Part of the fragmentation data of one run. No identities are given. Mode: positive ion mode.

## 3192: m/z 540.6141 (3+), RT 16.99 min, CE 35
159.077 = 4.5
333.309 = 2.6
349.823 = 3.9
367.245 = 2.1
376.146 = 2.2
395.121 = 2.5
408.186 = 4.8
425.764 = 3.9
456.934 = 4.7
460.856 = 2.6
482.060 = 2.7
482.887 = 3.7
484.272 = 3.9
491.347 = 4.8
494.386 = 3.0
497.702 = 7.5
503.671 = 2.3
509.534 = 5.3
510.215 = 3.5
519.351 = 3.0
521.940 = 3.4
523.048 = 19.0
680.045 = 2.3
736.624 = 100.0
772.544 = 2.4
870.439 = 2.8
1037.700 = 6.6

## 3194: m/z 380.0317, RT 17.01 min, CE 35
311.871 = 100.0

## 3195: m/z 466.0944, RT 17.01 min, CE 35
174.165 = 2.6
197.172 = 2.2
206.990 = 6.4
221.152 = 2.3
234.905 = 2.7
238.960 = 6.4
308.270 = 3.0
318.824 = 3.3
368.802 = 100.0
388.854 = 2.3
392.133 = 2.7
421.050 = 3.4
425.072 = 13.9
430.012 = 2.6
434.227 = 40.6
435.029 = 2.6
448.389 = 5.6
449.137 = 3.2
454.431 = 2.5

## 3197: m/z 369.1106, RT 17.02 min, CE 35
174.189 = 2.3
207.064 = 100.0

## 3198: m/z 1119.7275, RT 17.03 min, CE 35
465.340 = 51.6
657.025 = 100.0
684.986 = 32.9
1076.976 = 74.7

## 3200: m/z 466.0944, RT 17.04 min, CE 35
146.146 = 3.1
189.099 = 2.4
199.104 = 2.2
207.183 = 9.2
229.797 = 2.3
301.100 = 2.0
308.214 = 3.2
316.247 = 2.6
317.168 = 2.2
340.091 = 4.0
368.865 = 100.0
424.777 = 5.8
430.909 = 3.4
434.146 = 17.0
444.289 = 3.6
447.168 = 5.3
448.348 = 9.5
448.996 = 15.7

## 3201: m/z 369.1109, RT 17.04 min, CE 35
130.168 = 4.8
174.143 = 2.7
207.045 = 100.0

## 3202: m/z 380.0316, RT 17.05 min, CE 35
311.939 = 100.0

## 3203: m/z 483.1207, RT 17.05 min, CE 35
177.033 = 4.0
217.062 = 7.0
268.045 = 4.8
269.237 = 9.9
320.119 = 7.0
323.065 = 10.9
352.198 = 12.1
370.268 = 3.5
372.756 = 8.2
374.890 = 4.1
382.042 = 2.7
383.027 = 5.7
399.107 = 2.8
421.772 = 7.1
422.495 = 8.8
423.400 = 14.7
438.303 = 7.4
442.078 = 6.5
465.248 = 100.0
466.382 = 18.5
471.542 = 35.1

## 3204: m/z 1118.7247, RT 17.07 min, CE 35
583.990 = 100.0
854.127 = 65.1
985.878 = 61.4

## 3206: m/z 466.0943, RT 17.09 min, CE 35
207.105 = 22.7
303.826 = 7.5
368.795 = 100.0
385.392 = 4.5
416.874 = 3.1
424.416 = 2.2
434.075 = 19.0
447.897 = 4.7
448.998 = 5.9

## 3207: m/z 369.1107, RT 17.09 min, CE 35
130.114 = 4.7
174.094 = 2.5
207.055 = 100.0

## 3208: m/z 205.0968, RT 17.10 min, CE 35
188.050 = 100.0

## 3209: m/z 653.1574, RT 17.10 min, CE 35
284.969 = 2.0
324.944 = 2.1
368.994 = 3.3
377.110 = 2.0
387.076 = 3.6
413.081 = 3.7
414.480 = 3.0
440.365 = 2.3
441.247 = 7.2
473.130 = 5.3
487.064 = 3.1
555.211 = 3.7
572.600 = 8.7
573.221 = 3.5
607.227 = 100.0
620.172 = 3.2
621.321 = 4.7
625.507 = 3.4
626.582 = 8.0
635.296 = 3.1

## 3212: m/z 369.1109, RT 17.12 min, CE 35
130.138 = 4.6
174.109 = 2.8
207.079 = 100.0

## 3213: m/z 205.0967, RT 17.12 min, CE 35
188.071 = 100.0

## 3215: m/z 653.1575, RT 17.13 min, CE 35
368.445 = 16.4
382.272 = 4.5
409.106 = 3.2
413.315 = 5.0
431.497 = 3.2
440.327 = 6.0
441.366 = 14.2
448.279 = 11.6
464.710 = 9.9
473.103 = 3.3
487.249 = 8.0
533.018 = 6.1
556.141 = 4.6
567.143 = 5.3
569.158 = 5.2
572.844 = 12.0
607.296 = 100.0
620.227 = 4.7
621.204 = 17.7
621.906 = 11.5
626.641 = 3.4
635.462 = 12.2

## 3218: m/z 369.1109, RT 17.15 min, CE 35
174.140 = 2.5
207.073 = 100.0

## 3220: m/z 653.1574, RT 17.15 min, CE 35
207.076 = 7.6
368.973 = 6.8
391.058 = 4.3
408.994 = 3.8
414.254 = 5.8
423.501 = 5.8
432.489 = 2.1
440.198 = 8.3
441.366 = 15.8
470.879 = 4.4
478.676 = 6.0
506.141 = 3.5
539.690 = 3.5
555.389 = 17.6
572.615 = 47.5
573.350 = 20.6
578.283 = 5.5
594.376 = 8.2
607.255 = 100.0
617.386 = 3.2
620.367 = 11.5
621.052 = 3.7
625.279 = 4.4
635.457 = 3.5

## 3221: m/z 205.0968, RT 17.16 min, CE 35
188.082 = 100.0

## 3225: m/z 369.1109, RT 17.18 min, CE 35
174.041 = 3.0
207.078 = 100.0

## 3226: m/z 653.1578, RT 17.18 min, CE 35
195.189 = 7.3
196.249 = 6.8
205.147 = 14.7
300.972 = 12.7
390.949 = 7.8
409.114 = 9.8
411.132 = 6.7
412.772 = 6.0
431.437 = 3.7
432.078 = 5.0
472.861 = 21.8
487.078 = 8.2
536.828 = 10.7
572.921 = 21.5
584.675 = 23.9
607.388 = 100.0
617.419 = 5.2
625.569 = 2.4
635.085 = 13.9
636.312 = 3.4

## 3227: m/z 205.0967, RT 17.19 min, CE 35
188.066 = 100.0

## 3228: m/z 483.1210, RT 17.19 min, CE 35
283.130 = 4.5
284.244 = 28.2
364.295 = 16.0
367.883 = 26.8
383.271 = 29.8
402.815 = 59.2
442.064 = 35.2
451.074 = 39.6
457.870 = 7.0
464.290 = 15.3
465.286 = 97.1
467.312 = 24.7
474.388 = 100.0

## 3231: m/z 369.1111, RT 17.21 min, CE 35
174.121 = 3.1
207.109 = 100.0

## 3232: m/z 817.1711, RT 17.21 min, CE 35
290.308 = 7.2
439.286 = 28.5
465.138 = 10.3
487.483 = 33.3
538.171 = 49.0
581.710 = 36.6
603.162 = 11.5
630.454 = 17.6
650.857 = 7.4
655.200 = 14.9
657.482 = 34.9
669.274 = 38.4
671.974 = 35.7
686.794 = 85.6
687.406 = 63.3
689.006 = 34.8
693.753 = 59.7
719.514 = 19.0
721.906 = 100.0
728.511 = 35.3
743.499 = 48.1
788.640 = 29.1
794.920 = 56.7
798.440 = 44.8

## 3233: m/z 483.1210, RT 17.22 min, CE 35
239.279 = 6.6
266.995 = 6.8
269.197 = 4.4
283.043 = 8.3
302.075 = 3.2
310.292 = 13.0
363.279 = 11.3
371.258 = 9.0
384.131 = 23.1
385.041 = 21.2
424.822 = 15.7
437.369 = 34.6
443.165 = 6.4
453.143 = 5.8
454.268 = 21.5
465.316 = 100.0
466.242 = 12.7
468.112 = 4.3

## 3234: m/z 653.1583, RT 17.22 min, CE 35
285.953 = 2.5
349.086 = 7.0
365.333 = 3.1
383.074 = 3.3
400.181 = 3.9
407.235 = 5.7
412.377 = 2.2
413.274 = 8.0
422.213 = 3.7
431.478 = 2.7
440.254 = 3.6
472.890 = 7.5
607.307 = 100.0
618.199 = 2.0
634.542 = 2.8
635.559 = 5.3

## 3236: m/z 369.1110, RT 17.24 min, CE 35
174.067 = 2.3
207.097 = 100.0

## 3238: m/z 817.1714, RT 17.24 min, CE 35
294.213 = 11.7
442.198 = 7.3
465.405 = 7.0
478.077 = 7.5
489.691 = 6.9
510.456 = 3.7
581.546 = 27.1
647.440 = 5.6
653.900 = 20.0
664.779 = 79.1
678.592 = 36.2
681.339 = 9.9
686.879 = 30.3
718.425 = 12.5
729.474 = 69.8
735.518 = 55.9
743.401 = 100.0
766.264 = 15.9
793.711 = 34.7
798.420 = 9.4
799.961 = 89.5

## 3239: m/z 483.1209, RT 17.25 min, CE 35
169.088 = 2.8
184.873 = 2.2
188.216 = 2.6
197.240 = 2.1
282.840 = 3.3
305.096 = 6.6
320.025 = 23.6
321.299 = 2.5
359.187 = 5.0
371.265 = 3.5
423.071 = 3.0
437.091 = 10.5
447.438 = 2.5
450.740 = 5.9
452.951 = 8.1
458.251 = 4.0
459.749 = 3.1
464.124 = 3.7
465.252 = 100.0
466.495 = 11.5

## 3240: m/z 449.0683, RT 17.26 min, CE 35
134.058 = 3.3
155.173 = 2.0
173.965 = 2.4
190.015 = 4.5
191.082 = 5.6
195.140 = 10.9
196.082 = 12.4
201.221 = 3.6
207.160 = 58.8
236.984 = 5.1
260.221 = 4.4
301.278 = 7.9
301.946 = 2.6
303.123 = 8.1
315.262 = 14.3
332.965 = 3.4
369.101 = 100.0
371.262 = 6.9
373.821 = 2.1
389.784 = 2.4
402.985 = 5.5
416.274 = 4.6
430.013 = 2.0
430.964 = 4.1

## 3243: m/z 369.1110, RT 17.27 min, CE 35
174.085 = 2.5
207.104 = 100.0

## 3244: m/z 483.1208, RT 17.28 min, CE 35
178.995 = 3.9
255.086 = 15.2
257.070 = 5.4
263.089 = 9.2
280.797 = 7.8
283.310 = 5.1
283.920 = 9.6
285.093 = 2.9
289.281 = 7.6
296.246 = 13.4
310.093 = 10.2
320.090 = 17.5
321.211 = 39.7
323.203 = 2.1
335.166 = 4.8
339.946 = 8.8
351.277 = 13.4
364.144 = 6.1
368.771 = 4.4
375.240 = 4.1
398.046 = 9.8
424.413 = 2.4
429.280 = 3.9
446.207 = 9.2
447.371 = 9.0
465.250 = 100.0
465.949 = 38.8
471.951 = 12.4

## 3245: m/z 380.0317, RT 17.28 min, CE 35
311.933 = 100.0

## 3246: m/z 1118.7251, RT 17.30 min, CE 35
668.509 = 31.9
957.655 = 7.4
1071.320 = 100.0
1100.539 = 55.4

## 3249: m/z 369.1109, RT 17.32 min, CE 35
130.133 = 4.8
162.107 = 2.5
174.112 = 2.4
207.132 = 100.0
249.080 = 4.0
327.209 = 2.8
351.209 = 4.7
352.173 = 2.4

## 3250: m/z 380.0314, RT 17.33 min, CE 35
311.921 = 100.0

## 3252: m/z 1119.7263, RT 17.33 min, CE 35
810.831 = 89.4
987.408 = 17.4
1030.164 = 100.0
1090.635 = 28.1
1101.242 = 67.3

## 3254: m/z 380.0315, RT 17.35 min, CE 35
311.910 = 100.0

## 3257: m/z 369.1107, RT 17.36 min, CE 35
130.082 = 2.6
162.168 = 6.6
174.123 = 4.0
207.085 = 100.0
249.062 = 3.5
292.132 = 3.8
309.100 = 2.1
311.314 = 3.1
315.247 = 8.6
324.321 = 2.4
327.212 = 13.1
328.255 = 16.8
333.290 = 3.2
346.276 = 3.8
351.300 = 12.7

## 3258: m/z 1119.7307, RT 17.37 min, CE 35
666.437 = 47.6
736.323 = 36.0
910.626 = 23.3
1028.371 = 100.0

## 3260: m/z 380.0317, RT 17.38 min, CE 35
311.961 = 100.0

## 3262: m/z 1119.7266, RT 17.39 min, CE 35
445.310 = 100.0
665.585 = 22.4
838.146 = 66.4
1014.095 = 97.4
1091.726 = 31.2

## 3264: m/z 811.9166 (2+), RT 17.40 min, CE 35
308.212 = 2.5
456.193 = 2.3
666.239 = 10.5
666.850 = 5.8
680.207 = 51.6
680.976 = 28.0
722.859 = 14.8
723.662 = 6.9
728.014 = 6.2
728.928 = 2.3
736.746 = 100.0
737.467 = 67.2
788.566 = 28.1
789.455 = 5.3
793.723 = 11.2
794.443 = 4.6
802.195 = 9.3
994.428 = 2.9
995.530 = 4.2
1065.542 = 6.0
1066.537 = 7.4
1067.482 = 2.9
1164.563 = 8.8
1165.579 = 23.0
1166.578 = 9.1
1221.579 = 3.9
1222.580 = 10.4
1223.631 = 5.0

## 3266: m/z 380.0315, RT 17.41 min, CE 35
311.938 = 100.0

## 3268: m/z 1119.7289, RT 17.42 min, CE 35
623.712 = 60.2
829.054 = 97.5
893.026 = 26.8
1065.741 = 11.9
1100.661 = 100.0

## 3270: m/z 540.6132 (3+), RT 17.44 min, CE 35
203.180 = 13.4
233.138 = 5.6
245.063 = 8.4
255.807 = 8.8
327.048 = 7.8
347.155 = 76.5
365.417 = 30.8
378.784 = 40.8
384.020 = 49.9
391.113 = 46.6
403.658 = 32.0
450.259 = 20.8
453.925 = 50.3
492.308 = 32.2
496.994 = 7.9
511.292 = 37.0
512.385 = 19.6
523.332 = 100.0
524.477 = 19.8
526.086 = 82.5
680.030 = 25.7
870.742 = 31.4

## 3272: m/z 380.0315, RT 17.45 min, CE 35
311.948 = 100.0

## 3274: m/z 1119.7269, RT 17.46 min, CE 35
426.832 = 97.4
457.626 = 23.1
614.362 = 100.0
694.949 = 25.7

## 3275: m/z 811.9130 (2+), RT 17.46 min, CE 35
308.173 = 3.5
456.167 = 2.5
666.253 = 11.9
666.997 = 4.8
671.155 = 2.5
680.314 = 58.1
681.123 = 19.9
722.978 = 18.8
727.653 = 3.2
728.479 = 5.6
736.794 = 100.0
737.519 = 48.6
788.544 = 30.5
789.454 = 5.1
793.365 = 4.4
794.030 = 8.8
802.251 = 10.7
994.512 = 2.6
995.499 = 5.1
1065.451 = 5.1
1066.499 = 9.7
1067.520 = 3.8
1164.490 = 8.9
1165.578 = 24.9
1166.583 = 6.8
1221.672 = 4.8
1222.653 = 6.8
1223.528 = 4.9

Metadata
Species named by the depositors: Brassica oleracea var. capitata
Mass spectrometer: LTQ-FT (Thermo Fisher Scientific)
Run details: cultivar: Hatukoi; tissue: leaf; organism: Brassica oleracea var. capitata
Dataset: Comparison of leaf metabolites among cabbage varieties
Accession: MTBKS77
